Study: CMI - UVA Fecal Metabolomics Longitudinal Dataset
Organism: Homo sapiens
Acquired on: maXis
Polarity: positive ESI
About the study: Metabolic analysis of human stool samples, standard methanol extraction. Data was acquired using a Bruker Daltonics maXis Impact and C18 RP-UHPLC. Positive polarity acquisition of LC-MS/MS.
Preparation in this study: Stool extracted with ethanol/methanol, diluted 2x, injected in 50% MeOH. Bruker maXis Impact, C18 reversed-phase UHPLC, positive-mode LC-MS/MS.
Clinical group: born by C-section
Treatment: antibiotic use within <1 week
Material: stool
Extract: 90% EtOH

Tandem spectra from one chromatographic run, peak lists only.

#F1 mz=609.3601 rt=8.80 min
97.0644 (124), 123.1220 (72), 157.0622 (63), 190.9016 (63), 201.1475 (70), 235.8421 (66), 270.0704 (64), 315.1530 (64), 365.1400 (116), 609.3609 (999)

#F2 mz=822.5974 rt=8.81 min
87.0417 (394), 99.0805 (367), 108.0851 (497), 115.0768 (273), 117.0902 (999), 137.1050 (321), 157.1234 (451), 175.1340 (672), 233.1720 (405), 764.5095 (254)

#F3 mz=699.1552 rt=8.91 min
118.0926 (210), 175.1330 (224), 380.2461 (199), 389.2548 (214), 437.2748 (212), 447.2930 (302), 467.3137 (271), 496.3376 (331), 554.3651 (236), 697.4186 (999)

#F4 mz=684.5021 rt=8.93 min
87.0434 (531), 99.0794 (262), 108.0858 (567), 115.0741 (480), 117.0901 (999), 157.1225 (218), 175.1338 (817), 233.1802 (223), 666.6364 (444), 667.6365 (173)

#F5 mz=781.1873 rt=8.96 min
167.0537 (135), 207.0342 (111), 225.0451 (149), 226.0477 (230), 355.0755 (138), 371.0992 (109), 429.0902 (124), 430.0927 (210), 693.9822 (353), 781.1857 (999)

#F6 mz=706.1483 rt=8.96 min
99.0797 (128), 117.0928 (119), 182.1267 (119), 233.1777 (110), 299.7373 (112), 331.2224 (110), 365.1383 (253), 438.8070 (132), 525.3447 (135), 706.1458 (999)

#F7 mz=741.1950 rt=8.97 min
117.0903 (192), 149.0450 (288), 167.0550 (238), 239.0962 (237), 266.9999 (224), 281.0533 (235), 299.0631 (999), 300.0628 (276), 359.0273 (235), 429.0865 (230)

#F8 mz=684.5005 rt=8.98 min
87.0418 (193), 99.0807 (120), 101.0971 (113), 108.0848 (380), 115.0745 (451), 117.0898 (999), 137.1062 (130), 175.1315 (338), 233.1735 (187), 666.6398 (123)

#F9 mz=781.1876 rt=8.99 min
115.0738 (319), 117.0899 (665), 183.0412 (211), 256.0641 (219), 264.9329 (207), 299.0648 (238), 371.1046 (192), 693.9976 (596), 736.0418 (223), 781.1888 (999)

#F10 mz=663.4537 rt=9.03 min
327.0787 (999), 383.1436 (317), 439.2022 (950), 440.2096 (305), 495.2636 (629), 496.2652 (361), 551.3370 (333), 607.3918 (449), 608.3859 (439), 663.4476 (603)

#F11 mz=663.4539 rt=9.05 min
148.1215 (205), 251.0483 (301), 327.0785 (972), 383.1429 (592), 439.2021 (612), 495.2632 (631), 551.3245 (626), 607.3911 (676), 608.4003 (337), 663.4572 (999)

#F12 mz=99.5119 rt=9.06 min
78.9974 (421), 87.0054 (99), 88.0039 (198), 97.0081 (999), 98.0061 (96)

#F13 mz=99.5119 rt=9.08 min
80.9386 (72), 83.9958 (105), 88.0026 (999), 89.0014 (272), 96.9361 (103), 97.0098 (594), 97.9961 (78)

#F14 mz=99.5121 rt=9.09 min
78.9985 (246), 80.0477 (49), 81.0556 (84), 88.0025 (401), 89.0009 (84), 90.9026 (62), 97.0099 (999), 98.0064 (215)

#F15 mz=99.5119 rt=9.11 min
83.9963 (194), 88.0040 (719), 92.9457 (54), 97.0101 (999), 97.0447 (34), 97.1048 (37)

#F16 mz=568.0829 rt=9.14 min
87.0453 (171), 99.0809 (153), 108.0849 (216), 117.0897 (549), 175.1308 (122), 282.2805 (161), 309.3250 (107), 565.3375 (999), 565.5671 (174), 566.3479 (374)

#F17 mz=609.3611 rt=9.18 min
87.0427 (49), 117.0907 (31), 123.0429 (46), 159.1136 (32), 195.0918 (33), 266.2871 (75), 325.3071 (32), 445.1338 (31), 606.6275 (30), 609.3628 (999)

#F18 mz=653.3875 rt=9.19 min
166.0275 (35), 169.0422 (33), 264.2766 (48), 265.2782 (40), 337.1050 (999), 338.1052 (189), 616.6041 (32), 636.6213 (56), 650.6497 (59), 653.3899 (966)

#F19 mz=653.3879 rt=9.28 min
227.0923 (31), 244.0834 (32), 265.2695 (30), 271.1494 (48), 337.1057 (679), 338.1108 (90), 365.1282 (37), 539.9828 (30), 650.4388 (36), 653.3875 (999)

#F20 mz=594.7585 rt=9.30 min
87.0431 (432), 99.0811 (304), 108.0864 (561), 115.0753 (621), 117.0900 (999), 166.1292 (487), 175.1320 (364), 233.1761 (210), 310.3101 (807), 505.3326 (275)

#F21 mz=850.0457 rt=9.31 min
124.0386 (78), 245.9374 (116), 319.9234 (83), 409.0123 (79), 429.0809 (78), 524.3679 (79), 675.9746 (143), 808.0018 (999), 808.9998 (249), 850.0432 (92)

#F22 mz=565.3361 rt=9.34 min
108.0807 (45), 123.0460 (67), 126.0329 (56), 214.0825 (48), 281.2931 (78), 282.2806 (91), 283.3032 (58), 310.3159 (154), 327.3041 (47), 565.3345 (999)

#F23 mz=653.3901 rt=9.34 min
97.1005 (80), 123.1180 (50), 125.0711 (40), 271.1497 (47), 337.1057 (999), 338.1105 (212), 339.1075 (53), 563.2683 (43), 644.0171 (42), 653.3873 (688)

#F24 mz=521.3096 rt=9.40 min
87.0432 (29), 190.9038 (39), 223.0641 (93), 225.0461 (76), 299.0693 (130), 359.0357 (52), 413.1798 (31), 449.2104 (33), 519.2890 (38), 521.3089 (999)

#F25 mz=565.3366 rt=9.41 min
123.0450 (49), 162.9177 (35), 237.1380 (34), 282.2782 (110), 299.3083 (99), 307.2052 (34), 309.3242 (37), 310.3172 (115), 337.1056 (39), 565.3386 (999)

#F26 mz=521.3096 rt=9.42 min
128.0866 (59), 150.9873 (72), 183.0667 (65), 223.0667 (85), 225.0482 (92), 358.1618 (61), 378.2056 (65), 387.2755 (61), 415.0545 (102), 521.3069 (999)

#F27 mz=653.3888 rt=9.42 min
117.0915 (49), 233.1774 (55), 264.2607 (56), 265.2743 (123), 337.1074 (465), 337.1617 (52), 338.1053 (183), 339.1260 (50), 631.6128 (65), 653.3865 (999)

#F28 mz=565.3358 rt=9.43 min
225.0498 (51), 227.0868 (135), 281.3005 (100), 282.2817 (138), 299.3067 (71), 308.2933 (60), 310.3097 (201), 327.3411 (87), 563.5504 (72), 565.3365 (999)

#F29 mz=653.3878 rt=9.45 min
82.0671 (32), 264.2657 (58), 265.2715 (125), 311.1479 (29), 315.1782 (32), 337.1062 (611), 338.1068 (148), 339.1036 (35), 632.6470 (56), 653.3867 (999)

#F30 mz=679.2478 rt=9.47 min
109.0993 (91), 117.0898 (106), 137.1106 (73), 223.0696 (67), 337.1034 (356), 365.1359 (999), 366.1406 (325), 378.9797 (68), 379.1642 (73), 677.4800 (99)
